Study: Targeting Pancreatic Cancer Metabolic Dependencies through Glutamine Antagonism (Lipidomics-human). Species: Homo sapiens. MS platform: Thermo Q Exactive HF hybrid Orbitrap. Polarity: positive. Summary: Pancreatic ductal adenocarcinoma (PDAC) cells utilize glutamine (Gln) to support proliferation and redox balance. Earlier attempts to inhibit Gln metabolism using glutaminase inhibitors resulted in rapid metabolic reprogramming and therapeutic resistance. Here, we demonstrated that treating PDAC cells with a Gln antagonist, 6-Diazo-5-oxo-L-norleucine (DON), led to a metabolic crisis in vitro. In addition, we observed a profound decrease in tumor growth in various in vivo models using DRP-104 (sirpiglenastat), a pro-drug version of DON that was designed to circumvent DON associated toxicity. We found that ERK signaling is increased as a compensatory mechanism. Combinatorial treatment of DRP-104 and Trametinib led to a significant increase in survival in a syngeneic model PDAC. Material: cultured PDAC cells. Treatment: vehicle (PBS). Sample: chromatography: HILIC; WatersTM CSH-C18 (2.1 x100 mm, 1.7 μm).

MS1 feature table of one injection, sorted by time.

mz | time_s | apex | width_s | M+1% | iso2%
228.1231 | 346 | 1.8e4 | 34 | - | -
252.2435 | 347 | 1.4e5 | 36 | - | -
160.0969 | 347 | 8.5e4 | 6 | - | -
267.0640 | 347 | 4.0e4 | 16 | - | -
269.1501 | 347 | 3.9e4 | 17 | - | -
121.5361 | 347 | 3.6e4 | 12 | - | -
257.1495 | 347 | 2.5e4 | 38 | - | -
136.9500 | 347 | 2.3e4 | 68 | - | -
189.1235 | 347 | 2.1e4 | 59 | - | -
77.7208 | 347 | 2.0e4 | 21 | - | -
121.4256 | 347 | 1.9e4 | 13 | - | -
121.5143 | 349 | 8.8e4 | 16 | - | -
212.1503 | 349 | 7.0e4 | 8 | - | -
226.2277 | 349 | 5.4e4 | 34 | - | -
121.4484 | 349 | 3.7e4 | 24 | - | -
178.0719 | 349 | 3.0e4 | 20 | - | -
346.0806 | 349 | 2.1e4 | 18 | - | -
121.4270 | 349 | 2.0e4 | 30 | - | -
147.0125 | 349 | 2.0e4 | 137 | - | -
375.2137 | 349 | 1.9e4 | 70 | - | -
103.9558 | 350 | 1.0e5 | 88 | - | -
302.9171 | 350 | 9.7e4 | 100 | - | -
121.4710 | 350 | 8.0e4 | 8 | - | -
359.2398 | 350 | 7.8e4 | 44 | 21 | -
279.0933 | 350 | 6.6e4 | 18 | - | -
77.7667 | 350 | 6.3e4 | 11 | - | -
275.1459 | 350 | 6.1e4 | 47 | - | -
180.0446 | 350 | 5.1e4 | 29 | - | -
145.0136 | 350 | 4.3e4 | 73 | - | -
282.1909 | 350 | 3.4e4 | 27 | - | -
121.5361 | 350 | 3.4e4 | 20 | - | -
344.2275 | 350 | 3.3e4 | 62 | - | -
217.1044 | 350 | 2.6e4 | 56 | - | -
219.1341 | 350 | 2.5e4 | 26 | - | -
231.1204 | 350 | 2.3e4 | 43 | - | -
213.0942 | 350 | 2.3e4 | 17 | - | -
228.2072 | 350 | 2.1e4 | 62 | - | -
192.9856 | 350 | 1.9e4 | 12 | - | -
222.2217 | 350 | 1.8e4 | 59 | - | -
77.7605 | 350 | 1.8e4 | 16 | - | -
247.1665 | 351 | 1.7e5 | 163 | 11 | -
479.1910 | 351 | 1.4e5 | 22 | 19 | -
119.0354 | 351 | 8.3e4 | 18 | - | -
77.7656 | 351 | 6.5e4 | 7 | - | -
77.7433 | 351 | 6.4e4 | 7 | - | -
303.9249 | 351 | 5.9e4 | 76 | - | -
371.0808 | 351 | 5.6e4 | 22 | - | -
165.1137 | 351 | 4.8e4 | 188 | - | -
121.4914 | 351 | 4.7e4 | 10 | - | -
231.1434 | 351 | 2.6e4 | 37 | - | -
383.2174 | 351 | 2.5e4 | 41 | - | -
253.2471 | 351 | 2.4e4 | 26 | - | -
123.0807 | 351 | 2.3e4 | 48 | - | -
291.0685 | 351 | 2.0e4 | 38 | - | -
202.1228 | 351 | 2.0e4 | 75 | - | -
154.0864 | 351 | 1.8e4 | 50 | - | -
137.0588 | 353 | 8.1e4 | 18 | - | -
290.0853 | 353 | 7.9e4 | 18 | - | -
77.7663 | 353 | 7.5e4 | 16 | - | -
77.7439 | 353 | 7.3e4 | 14 | - | -
140.0299 | 353 | 6.3e4 | 18 | - | -
212.1520 | 353 | 6.2e4 | 10 | - | -
294.1000 | 353 | 5.9e4 | 20 | - | -
191.0485 | 353 | 5.5e4 | 21 | - | -
77.7321 | 353 | 4.6e4 | 8 | - | -
485.9739 | 353 | 4.1e4 | 11 | - | -
730.1654 | 353 | 3.5e4 | 18 | - | -
121.4472 | 353 | 3.3e4 | 7 | - | -
137.0308 | 353 | 3.0e4 | 25 | - | -
243.2068 | 353 | 2.7e4 | 34 | - | -
244.1909 | 353 | 2.5e4 | 45 | - | -
160.0428 | 353 | 2.1e4 | 34 | - | -
195.0880 | 353 | 2.1e4 | 62 | - | -
77.7717 | 353 | 2.1e4 | 7 | - | -
200.1646 | 353 | 2.0e4 | 28 | - | -
135.0537 | 353 | 1.9e4 | 21 | - | -
77.7552 | 353 | 1.9e4 | 28 | - | -
121.4697 | 354 | 8.4e4 | 7 | - | -
135.0305 | 354 | 7.0e4 | 18 | - | -
176.0377 | 354 | 5.9e4 | 25 | - | -
327.0075 | 354 | 4.2e4 | 110 | - | -
77.7775 | 354 | 3.9e4 | 12 | - | -
177.1122 | 354 | 3.3e4 | 40 | - | -
93.0217 | 354 | 3.1e4 | 17 | - | -
203.9556 | 354 | 2.7e4 | 26 | - | -
267.1453 | 354 | 2.7e4 | 20 | - | -
166.9751 | 354 | 2.2e4 | 49 | - | -
269.0680 | 354 | 2.1e4 | 24 | - | -
109.0512 | 354 | 2.1e4 | 13 | - | -
77.7726 | 354 | 2.1e4 | 26 | - | -
199.9728 | 354 | 1.9e4 | 13 | - | -
144.9277 | 355 | 7.9e4 | 70 | - | -
136.0333 | 355 | 7.6e4 | 13 | - | -
77.7669 | 355 | 4.9e4 | 5 | - | -
133.9989 | 355 | 2.6e4 | 18 | - | -
269.1889 | 355 | 2.5e4 | 13 | - | -
143.0397 | 355 | 2.0e4 | 94 | - | -
121.5150 | 357 | 7.2e4 | 8 | - | -
121.4926 | 357 | 5.5e4 | 21 | - | -
365.5865 | 357 | 3.7e4 | 20 | - | -
